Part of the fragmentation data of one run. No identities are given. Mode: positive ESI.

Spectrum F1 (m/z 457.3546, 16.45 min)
  457.349 999
  455.351 18
  129.984 11
  219.172 11
  331.115 10
  184.980 10
  314.173 9
  320.245 9
  371.163 9
  321.253 9
  315.120 8
  371.197 8
  455.228 6
  313.110 6
  354.150 6
  172.007 6
  373.218 6
  121.082 6
  350.241 6
  199.023 6
  350.310 6
  411.284 6
  215.137 5
  118.971 5
  161.126 5
  274.273 5
  164.079 5
  329.112 5
  109.103 5
  203.100 5
  217.972 5
  317.127 5

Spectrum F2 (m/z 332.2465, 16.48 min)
  119.085 999
  240.267 437
  134.095 413
  238.162 283
  129.990 179
  120.087 145
  330.318 97
  330.244 82
  174.127 70
  312.340 66
  195.107 65
  157.090 60
  132.101 59
  275.180 57
  199.143 56
  203.118 52
  113.140 51
  190.140 51
  162.097 49
  184.117 49
  209.899 48
  219.877 46
  247.056 46

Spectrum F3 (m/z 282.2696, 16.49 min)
  95.083 999
  97.102 911
  121.100 686
  107.086 653
  97.065 534
  100.075 530
  109.102 407
  135.113 387
  111.080 325
  111.119 324
  240.259 283
  98.104 272
  139.109 235
  125.095 230
  134.102 226
  96.093 203
  105.071 203
  114.089 202
  105.044 189
  142.120 156
  128.107 131
  100.110 122
  101.076 122
  116.106 120
  95.061 115
  118.971 113
  209.187 110
  156.189 101
  110.108 99
  119.092 97
  124.123 95
  149.132 94
  241.288 94
  138.128 90
  125.148 88
  191.204 87

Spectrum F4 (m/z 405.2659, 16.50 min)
  405.260 999
  293.136 65
  196.111 44
  320.252 34
  390.226 32
  294.150 26
  391.242 20
  155.072 18
  197.113 15
  171.071 14
  336.248 14
  191.147 13
  403.217 13
  115.964 12
  142.062 12
  149.022 10
  340.163 10
  200.100 10
  403.247 10
  96.088 10
  170.962 10
  217.073 9
  261.001 9
  335.225 9
  302.932 8
  119.975 8
  318.251 8
  359.344 8
  104.058 8
  141.050 8
  398.284 8
  231.896 7
  385.190 7
  336.106 7
  357.260 7
  129.987 7

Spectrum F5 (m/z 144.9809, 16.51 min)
  121.966 999
  131.962 835
  103.957 468
  123.965 341
  133.961 277
  122.966 63
  105.953 57
  135.998 52
  135.980 51
  143.067 42
  106.955 36
  137.970 34
  104.957 32
  134.952 32
  117.068 28
  132.962 25

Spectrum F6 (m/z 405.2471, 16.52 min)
  196.112 999
  293.139 819
  119.086 565
  112.049 225
  211.131 214
  333.166 207
  336.246 203
  294.131 187
  292.126 173
  134.101 155
  335.272 151
  200.094 144
  232.071 144
  403.223 142
  331.195 140
  195.085 137
  183.118 135
  142.063 133
  253.086 133
  177.039 131
  111.044 128
  227.245 128
  127.035 124
  273.173 124
  320.240 124
  306.140 122
  389.155 122
  297.119 117
  111.013 115
  228.162 115
  289.177 113
  129.020 110
  188.991 110
  170.095 108
  107.965 106
  111.062 106

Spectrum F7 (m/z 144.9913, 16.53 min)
  121.965 999
  131.961 756
  123.964 443
  133.959 334
  103.956 291
  105.951 79
  122.968 36
  124.964 33
  134.974 33
  132.964 29
  132.069 27
  104.959 26
  98.958 25
  137.979 23

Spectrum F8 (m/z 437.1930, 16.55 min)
  437.191 999
  303.112 199
  129.985 125
  232.096 113
  332.217 99
  159.072 86
  232.982 84
  159.043 75
  224.122 75
  189.077 65
  248.103 58
  229.083 56
  210.088 54
  268.287 54
  114.093 53
  203.106 53
  371.182 53
  395.346 53
  165.165 52
  310.223 52
  342.180 52
  304.134 51
  369.323 51
  193.090 50
  359.202 50
  95.085 49
  173.118 47
  209.172 47
  435.282 47
  171.073 45
  349.147 45
  207.066 44
  307.104 44
  308.282 44
  330.220 44
  142.166 42

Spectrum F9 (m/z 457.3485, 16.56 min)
  457.348 999
  320.258 43
  455.333 20
  129.985 17
  200.201 13
  321.267 10
  319.240 10
  455.195 9
  167.100 9
  315.113 9
  241.049 8
  322.255 8
  261.128 7
  189.018 7
  228.227 7
  175.031 7
  301.069 7
  183.095 7
  329.105 6
  397.279 6
  455.406 6
  288.141 6
  313.167 6
  133.079 6
  262.139 6
  321.240 6
  398.196 6
  158.964 5
  256.269 5
  344.246 5
  437.114 5

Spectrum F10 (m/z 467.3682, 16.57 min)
  467.368 999
  465.353 74
  172.114 49
  465.301 45
  177.113 40
  359.224 36
  465.217 35
  318.244 33
  334.237 25
  95.088 23
  314.207 22
  232.089 22
  129.984 21
  113.133 21
  130.161 19
  465.498 18
  116.051 15
  399.168 15
  133.087 15
  358.229 15
  361.225 14
  332.256 14
  344.108 14
  357.144 13
  169.190 13
  199.158 13
  295.123 13
  352.099 12
  218.102 12
  333.006 12
  391.194 12
  413.205 12
  170.194 12
  191.179 12
  453.175 12
  402.314 11

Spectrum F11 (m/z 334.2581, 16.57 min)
  119.084 999
  240.270 317
  129.986 209
  120.088 179
  332.336 131
  332.212 100
  238.155 91
  117.069 78
  207.096 66
  269.138 57
  194.111 56
  166.990 54
  212.234 54
  276.157 51
  131.029 50
  117.088 49
  132.985 49
  165.104 48
  208.141 48
  112.080 47
  99.109 47
  205.981 47
  95.087 46
  151.078 46
  200.203 45
  332.292 45

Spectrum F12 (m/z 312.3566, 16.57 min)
  270.282 999
  293.200 569
  95.089 564
  310.343 467
  131.089 398
  310.279 354
  169.122 338
  97.098 301
  137.101 295
  102.085 274
  169.047 263
  128.103 258

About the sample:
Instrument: compact
Sample: method: LC-MS/MS, Bruker compact; run type: blank
Project: 20200304 WT laeA P.solitum extracts
